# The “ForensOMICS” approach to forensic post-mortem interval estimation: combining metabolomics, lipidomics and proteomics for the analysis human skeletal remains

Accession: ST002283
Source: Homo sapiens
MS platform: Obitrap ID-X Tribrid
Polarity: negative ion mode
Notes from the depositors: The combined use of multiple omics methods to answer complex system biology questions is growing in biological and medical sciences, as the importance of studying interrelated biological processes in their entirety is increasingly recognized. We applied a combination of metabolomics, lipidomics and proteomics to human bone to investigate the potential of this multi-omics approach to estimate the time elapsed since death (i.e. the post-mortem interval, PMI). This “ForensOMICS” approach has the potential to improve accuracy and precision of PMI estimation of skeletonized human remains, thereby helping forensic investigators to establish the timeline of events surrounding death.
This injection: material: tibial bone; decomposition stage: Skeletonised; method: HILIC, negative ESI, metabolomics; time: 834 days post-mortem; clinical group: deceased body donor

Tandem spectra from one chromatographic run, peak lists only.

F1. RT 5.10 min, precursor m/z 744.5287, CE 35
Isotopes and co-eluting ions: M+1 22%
|m/z|Relative intensity|
|---:|---:|
|706.554|100|
|744.528|80|
|463.407|21|
|481.418|20|
|708.560|17|
|480.416|17|
|511.427|11|
|462.406|10|
|116.071|9|
|408.406|7|
|412.263|6|
|580.918|6|
|186.124|6|
|218.828|5|
|153.150|5|

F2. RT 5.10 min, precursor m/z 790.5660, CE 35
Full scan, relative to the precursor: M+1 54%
|m/z|Relative intensity|
|---:|---:|
|705.550|100|
|462.404|32|
|480.415|31|
|510.425|14|
|744.571|11|
|168.113|7|
|744.400|6|
|186.124|5|
|116.071|5|
|366.787|5|

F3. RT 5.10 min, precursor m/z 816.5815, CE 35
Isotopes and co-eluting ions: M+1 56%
|m/z|Relative intensity|
|---:|---:|
|731.565|100|
|506.430|36|
|488.419|33|
|536.440|16|
|411.257|7|
|116.071|4|

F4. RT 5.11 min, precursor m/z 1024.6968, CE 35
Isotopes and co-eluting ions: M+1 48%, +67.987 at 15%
|m/z|Relative intensity|
|---:|---:|
|934.669|100|
|890.640|45|
|978.692|35|
|453.232|27|
|847.635|21|
|944.687|20|
|541.700|19|
|828.364|19|
|610.843|18|
|568.229|18|
|345.079|18|
|249.082|17|
|387.157|16|
|212.154|16|
|175.015|14|
|149.145|12|

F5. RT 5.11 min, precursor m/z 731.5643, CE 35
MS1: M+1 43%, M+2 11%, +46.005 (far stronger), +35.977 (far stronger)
|m/z|Relative intensity|
|---:|---:|
|685.438|100|
|595.388|82|
|488.424|80|
|731.572|74|
|553.341|71|
|463.290|67|
|462.288|51|
|506.431|37|
|100.934|31|
|621.923|27|
|339.393|26|
|638.036|25|
|524.680|25|
|426.491|25|
|136.867|24|
|186.896|24|
|167.043|24|
|299.294|23|
|341.776|23|
|116.072|23|

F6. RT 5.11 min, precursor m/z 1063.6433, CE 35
|m/z|Relative intensity|
|---:|---:|
|1017.640|100|
|847.017|29|
|431.462|26|
|320.662|21|
|182.944|20|
|178.052|20|
|150.890|18|
|114.091|14|
|104.919|14|

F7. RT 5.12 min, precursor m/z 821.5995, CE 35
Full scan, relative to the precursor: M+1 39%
|m/z|Relative intensity|
|---:|---:|
|731.566|100|
|488.420|42|
|112.985|33|
|506.431|29|
|411.259|13|
|425.243|11|
|224.952|11|
|488.261|10|
|335.698|10|
|116.071|10|
|447.278|10|
|193.984|9|
|122.973|9|
|456.781|8|
|94.026|5|

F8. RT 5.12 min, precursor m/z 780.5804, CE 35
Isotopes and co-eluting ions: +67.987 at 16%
|m/z|Relative intensity|
|---:|---:|
|734.575|100|
|491.429|16|
|509.440|14|
|507.433|14|
|508.435|12|
|732.569|10|
|490.426|9|
|538.441|9|
|673.022|8|
|726.784|8|
|613.770|8|
|575.254|7|
|298.963|6|
|170.198|6|
|208.225|6|
|129.019|6|
|94.086|5|

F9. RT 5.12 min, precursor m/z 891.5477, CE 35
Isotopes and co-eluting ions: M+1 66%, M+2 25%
|m/z|Relative intensity|
|---:|---:|
|158.975|100|
|100.933|67|
|115.920|46|

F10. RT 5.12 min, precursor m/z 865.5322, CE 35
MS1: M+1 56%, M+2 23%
|m/z|Relative intensity|
|---:|---:|
|158.975|100|
|100.933|77|
|115.920|46|
|99.925|4|

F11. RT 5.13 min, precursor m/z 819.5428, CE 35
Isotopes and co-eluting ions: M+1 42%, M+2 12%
|m/z|Relative intensity|
|---:|---:|
|112.985|100|
|705.551|13|
|597.433|5|
|208.057|4|
|756.958|4|
|182.222|4|
|241.012|4|
|353.356|4|

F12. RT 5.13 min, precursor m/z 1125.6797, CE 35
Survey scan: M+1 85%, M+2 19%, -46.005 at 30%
|m/z|Relative intensity|
|---:|---:|
|1080.678|100|
|1036.659|17|
|504.617|14|
|679.337|13|
|274.708|12|
|727.077|12|
|198.878|11|
|116.942|9|

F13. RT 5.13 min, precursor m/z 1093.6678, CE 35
|m/z|Relative intensity|
|---:|---:|
|1057.688|100|
|1013.663|49|
|670.889|27|
|948.492|26|
|437.113|24|
|282.178|23|
|554.043|23|
|185.832|20|
|165.849|19|
|205.878|19|

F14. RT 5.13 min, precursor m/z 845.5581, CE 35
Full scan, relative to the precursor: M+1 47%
|m/z|Relative intensity|
|---:|---:|
|112.985|100|
|731.564|19|
|139.006|9|
|845.560|4|
|488.421|4|

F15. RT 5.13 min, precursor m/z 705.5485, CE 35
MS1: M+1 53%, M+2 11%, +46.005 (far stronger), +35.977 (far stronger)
|m/z|Relative intensity|
|---:|---:|
|705.556|100|
|480.418|59|
|462.408|57|
|122.993|26|
|345.666|25|
|153.117|22|
|137.824|22|
|207.191|20|

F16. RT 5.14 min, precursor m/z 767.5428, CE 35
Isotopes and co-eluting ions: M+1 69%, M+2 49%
|m/z|Relative intensity|
|---:|---:|
|731.566|100|
|767.542|67|
|488.419|42|
|506.430|40|
|536.440|12|
|168.113|8|
|411.259|8|
|186.123|6|
|116.071|5|
|405.346|5|
|336.325|4|

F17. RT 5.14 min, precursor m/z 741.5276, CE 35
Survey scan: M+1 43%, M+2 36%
|m/z|Relative intensity|
|---:|---:|
|705.550|100|
|741.526|70|
|462.404|42|
|480.414|39|
|510.425|12|
|411.259|8|
|168.113|7|
|186.123|6|
|310.309|5|
|379.331|5|

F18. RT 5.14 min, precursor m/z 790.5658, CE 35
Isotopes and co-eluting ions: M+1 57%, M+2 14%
|m/z|Relative intensity|
|---:|---:|
|705.550|100|
|480.415|34|
|462.404|31|
|510.426|15|
|744.569|6|
|411.260|4|
|255.781|4|
|379.331|4|
|539.895|4|

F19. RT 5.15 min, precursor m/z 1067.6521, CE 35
|m/z|Relative intensity|
|---:|---:|
|1031.674|100|
|749.275|45|
|681.960|42|
|251.161|39|
|691.427|39|
|784.067|38|
|306.076|37|
|233.050|37|
|484.573|37|
|188.010|32|
|172.028|30|
|159.000|27|

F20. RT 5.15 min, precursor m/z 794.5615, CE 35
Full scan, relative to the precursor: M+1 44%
|m/z|Relative intensity|
|---:|---:|
|794.560|100|
|731.566|68|
|506.429|16|
|488.421|14|
|787.486|9|
|668.940|8|
|206.860|8|
|243.948|7|
|302.743|7|
|222.931|7|
|623.952|7|
|234.031|7|
|237.222|7|
|94.001|4|

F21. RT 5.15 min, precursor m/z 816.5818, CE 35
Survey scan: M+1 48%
|m/z|Relative intensity|
|---:|---:|
|731.566|100|
|488.420|36|
|506.430|36|
|536.441|16|
|411.259|8|
|168.113|7|
|731.492|4|
|336.326|4|

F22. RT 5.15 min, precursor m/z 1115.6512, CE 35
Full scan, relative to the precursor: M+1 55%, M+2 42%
|m/z|Relative intensity|
|---:|---:|
|1079.676|100|
|1035.652|23|
|1003.024|10|
|957.268|10|
|597.954|9|
|1049.665|8|
|846.487|8|
|863.057|8|
|255.081|8|
|699.929|8|
|496.460|8|
|400.974|7|
|233.826|7|
|509.931|7|
|223.786|6|
|112.857|6|
|120.990|5|

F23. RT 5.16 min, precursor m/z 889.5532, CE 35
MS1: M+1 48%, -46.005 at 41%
|m/z|Relative intensity|
|---:|---:|
|156.980|100|
|98.938|99|
|113.926|62|
|587.950|39|
|663.184|31|
|311.063|30|
|250.938|29|
|361.989|28|
|317.289|27|
|215.898|27|
|178.827|25|
|122.890|23|
|99.022|17|
|103.932|15|

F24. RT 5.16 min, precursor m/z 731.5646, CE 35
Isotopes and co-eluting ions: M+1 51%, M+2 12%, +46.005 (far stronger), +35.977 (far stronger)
|m/z|Relative intensity|
|---:|---:|
|731.571|100|
|488.424|55|
|685.436|54|
|506.432|51|
|463.289|46|
|462.287|36|
|553.340|35|
|536.446|29|
|669.953|23|
|384.350|23|
|102.101|20|
|168.114|20|
|247.074|20|
|342.412|20|
|407.947|20|
|128.165|19|
|449.904|19|
|551.697|19|

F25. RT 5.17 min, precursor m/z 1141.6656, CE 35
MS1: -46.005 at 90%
|m/z|Relative intensity|
|---:|---:|
|1079.671|100|
|1106.692|63|
|1062.665|50|
|809.355|44|
|798.306|38|
|587.492|37|
|649.151|36|
|609.451|35|
|281.830|34|
|239.893|34|
|167.073|33|
|338.282|32|
|152.805|29|
|130.857|28|
|110.976|22|
|114.861|21|

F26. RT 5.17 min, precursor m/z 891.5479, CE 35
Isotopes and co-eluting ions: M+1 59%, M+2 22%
|m/z|Relative intensity|
|---:|---:|
|158.975|100|
|100.933|71|
|115.920|49|
|99.925|5|

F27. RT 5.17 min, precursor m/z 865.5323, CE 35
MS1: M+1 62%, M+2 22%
|m/z|Relative intensity|
|---:|---:|
|158.975|100|
|100.933|85|
|115.920|51|

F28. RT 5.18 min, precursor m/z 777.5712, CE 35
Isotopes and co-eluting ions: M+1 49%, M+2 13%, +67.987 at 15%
|m/z|Relative intensity|
|---:|---:|
|732.570|100|
|489.423|21|
|507.434|20|
|537.444|10|
|506.430|9|
|488.420|8|
|168.113|4|

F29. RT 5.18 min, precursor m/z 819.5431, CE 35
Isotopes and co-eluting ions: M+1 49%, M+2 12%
|m/z|Relative intensity|
|---:|---:|
|112.985|100|
|705.550|11|
|731.567|9|
|356.197|5|
|785.211|5|
|445.979|5|
|371.259|5|
|122.987|4|

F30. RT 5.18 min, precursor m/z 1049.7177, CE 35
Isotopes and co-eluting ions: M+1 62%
|m/z|Relative intensity|
|---:|---:|
|959.686|100|
|915.662|99|
|495.242|50|
|1003.711|46|
|941.676|12|
|897.659|12|
|247.944|11|
|418.831|11|
|438.228|11|
|187.062|10|
|265.812|10|
|128.095|9|
|138.823|8|
|142.167|8|
|108.022|6|

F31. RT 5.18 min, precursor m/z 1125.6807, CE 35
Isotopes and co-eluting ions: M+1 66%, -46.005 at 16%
|m/z|Relative intensity|
|---:|---:|
|1080.679|100|
|1036.650|25|
|160.098|11|
|738.497|11|
|223.015|10|
|180.142|9|
|123.945|7|
|108.008|6|

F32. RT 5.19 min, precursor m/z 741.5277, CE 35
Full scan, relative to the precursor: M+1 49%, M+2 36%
|m/z|Relative intensity|
|---:|---:|
|705.550|100|
|741.526|62|
|480.414|42|
|462.404|38|
|510.425|11|
|411.258|8|
|130.086|5|
|168.113|5|
|379.330|5|
|310.309|5|
|298.248|4|
|186.123|4|

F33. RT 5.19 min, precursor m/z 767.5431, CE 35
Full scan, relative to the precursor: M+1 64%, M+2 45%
|m/z|Relative intensity|
|---:|---:|
|732.569|100|
|489.423|29|
|507.433|26|
|488.420|13|
|506.430|11|
|537.444|11|
|168.113|6|
|186.124|5|
|130.087|5|

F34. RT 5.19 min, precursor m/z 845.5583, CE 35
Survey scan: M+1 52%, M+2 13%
|m/z|Relative intensity|
|---:|---:|
|112.985|100|
|731.566|17|
|139.006|6|
|845.557|6|

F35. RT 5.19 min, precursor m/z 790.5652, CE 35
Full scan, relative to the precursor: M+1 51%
|m/z|Relative intensity|
|---:|---:|
|705.550|100|
|462.404|36|
|480.415|25|
|510.426|21|
|744.572|9|
|495.347|8|
|130.086|7|
|411.258|7|
|408.330|6|
|186.123|6|
|565.764|6|
|321.270|5|
|356.870|5|
|212.071|5|
|168.113|5|
|258.051|5|
|201.863|5|
|142.049|5|

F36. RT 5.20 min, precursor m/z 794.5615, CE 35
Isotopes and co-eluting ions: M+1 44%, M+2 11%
|m/z|Relative intensity|
|---:|---:|
|794.561|100|
|731.567|62|
|488.420|16|
|618.646|9|
|506.431|9|
|314.799|9|
|401.966|9|
|305.249|8|
|546.695|8|
|610.927|8|
|433.476|8|
|335.731|8|
|168.113|7|
|219.988|7|
|186.124|6|
|161.962|6|
|93.015|5|

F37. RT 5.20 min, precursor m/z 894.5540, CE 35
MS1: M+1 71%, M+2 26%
|m/z|Relative intensity|
|---:|---:|
|158.974|100|
|100.933|67|
|101.933|43|
|159.975|39|
|102.931|33|
|170.926|33|
|160.973|31|
|136.995|28|
|115.920|27|
|122.945|27|
|149.186|27|
|117.919|24|
|100.963|18|
|93.044|16|

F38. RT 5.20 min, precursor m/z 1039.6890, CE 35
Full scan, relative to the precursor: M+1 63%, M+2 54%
|m/z|Relative intensity|
|---:|---:|
|959.685|100|
|915.659|87|
|1003.711|56|
|495.242|43|
|451.230|21|
|399.048|16|
|867.557|15|
|452.530|15|
|406.810|14|
|804.066|14|
|512.297|13|
|325.138|13|
|154.972|13|
|331.055|12|
|204.192|11|
|204.182|11|
|230.067|10|
|157.954|9|
|101.927|7|

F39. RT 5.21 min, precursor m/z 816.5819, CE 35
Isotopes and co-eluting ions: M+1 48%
|m/z|Relative intensity|
|---:|---:|
|731.565|100|
|488.420|38|
|506.430|26|
|536.441|14|
|130.086|5|
|411.258|4|

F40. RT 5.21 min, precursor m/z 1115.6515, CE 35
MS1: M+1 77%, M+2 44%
|m/z|Relative intensity|
|---:|---:|
|1079.674|100|
|1035.649|35|
|887.379|7|
|347.191|7|
|881.214|7|
|293.235|6|
|211.004|6|
|243.882|6|
|122.970|5|
|122.897|4|
|114.127|4|

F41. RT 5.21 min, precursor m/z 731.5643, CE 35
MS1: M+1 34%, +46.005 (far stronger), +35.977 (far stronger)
|m/z|Relative intensity|
|---:|---:|
|731.570|100|
|685.436|83|
|506.434|68|
|595.386|44|
|488.421|36|
|463.290|26|
|553.340|25|
|536.442|24|
|462.286|23|
|114.889|22|
|201.222|21|
|484.551|20|
|407.161|19|

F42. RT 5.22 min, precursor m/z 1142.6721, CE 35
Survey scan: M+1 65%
|m/z|Relative intensity|
|---:|---:|
|901.342|100|
|789.125|100|
|962.696|97|
|362.407|95|
|450.407|93|
|408.110|91|
|385.064|79|
|208.837|74|
|236.157|70|
|145.067|64|

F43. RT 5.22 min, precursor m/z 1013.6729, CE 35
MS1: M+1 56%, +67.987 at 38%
|m/z|Relative intensity|
|---:|---:|
|933.671|100|
|889.646|81|
|495.244|64|
|977.696|52|
|806.893|29|
|808.451|28|
|994.868|27|
|296.333|27|
|308.136|26|
|313.735|25|
|234.901|25|
|323.000|24|
|384.113|24|
|150.184|18|

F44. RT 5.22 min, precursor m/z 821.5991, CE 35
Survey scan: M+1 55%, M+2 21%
|m/z|Relative intensity|
|---:|---:|
|731.565|100|
|488.420|31|
|506.431|24|
|536.440|10|
|696.905|9|
|556.538|8|
|334.787|7|
|290.051|7|
|238.788|7|
|168.113|6|
|134.898|6|
|122.954|6|
|302.966|6|
|163.948|6|
|152.018|5|

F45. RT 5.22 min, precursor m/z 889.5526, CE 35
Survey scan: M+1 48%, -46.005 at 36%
|m/z|Relative intensity|
|---:|---:|
|156.980|100|
|98.938|88|
|113.926|57|
|638.309|40|
|429.909|31|
|732.330|30|
|257.214|29|
|370.911|29|
|299.798|29|
|358.166|29|
|166.933|23|
|136.081|20|
|120.145|20|
|94.117|16|

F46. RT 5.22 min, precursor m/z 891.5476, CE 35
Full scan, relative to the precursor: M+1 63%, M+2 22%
|m/z|Relative intensity|
|---:|---:|
|158.975|100|
|100.933|80|
|115.920|64|
|99.925|5|

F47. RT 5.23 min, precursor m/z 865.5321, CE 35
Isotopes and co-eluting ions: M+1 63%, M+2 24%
|m/z|Relative intensity|
|---:|---:|
|158.974|100|
|100.933|78|
|115.920|48|
|784.932|8|
|388.418|8|
|446.673|8|
|554.342|7|
|550.343|7|
|115.916|7|
|638.876|6|
|191.977|6|
|146.163|5|

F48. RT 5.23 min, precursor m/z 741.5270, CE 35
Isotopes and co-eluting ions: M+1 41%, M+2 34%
|m/z|Relative intensity|
|---:|---:|
|705.550|100|
|741.526|77|
|462.403|40|
|480.414|39|
|510.425|15|
|168.113|8|
|411.259|7|
|130.086|6|
|310.309|5|

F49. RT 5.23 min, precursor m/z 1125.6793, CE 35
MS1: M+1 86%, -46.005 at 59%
|m/z|Relative intensity|
|---:|---:|
|1080.677|100|
|1036.651|38|
|476.180|17|
|338.229|16|
|279.061|15|
|195.004|15|
|820.878|15|
|195.168|14|
|348.916|14|
|508.548|13|
|964.223|13|
|326.902|13|
|412.309|12|
|237.767|12|
|122.032|11|
|131.145|10|
|192.958|10|
|122.130|9|

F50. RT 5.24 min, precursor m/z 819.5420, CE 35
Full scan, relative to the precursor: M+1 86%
|m/z|Relative intensity|
|---:|---:|
|112.985|100|
|488.418|23|
|794.602|18|
|333.925|16|
|386.721|16|
|183.048|15|
|184.933|14|
|110.082|11|
|126.162|11|
|95.986|9|

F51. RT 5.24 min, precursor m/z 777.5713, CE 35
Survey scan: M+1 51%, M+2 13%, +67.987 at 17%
|m/z|Relative intensity|
|---:|---:|
|731.565|100|
|488.419|34|
|506.430|34|
|536.440|15|
|411.258|6|
|168.113|5|
|186.123|5|
|405.346|4|
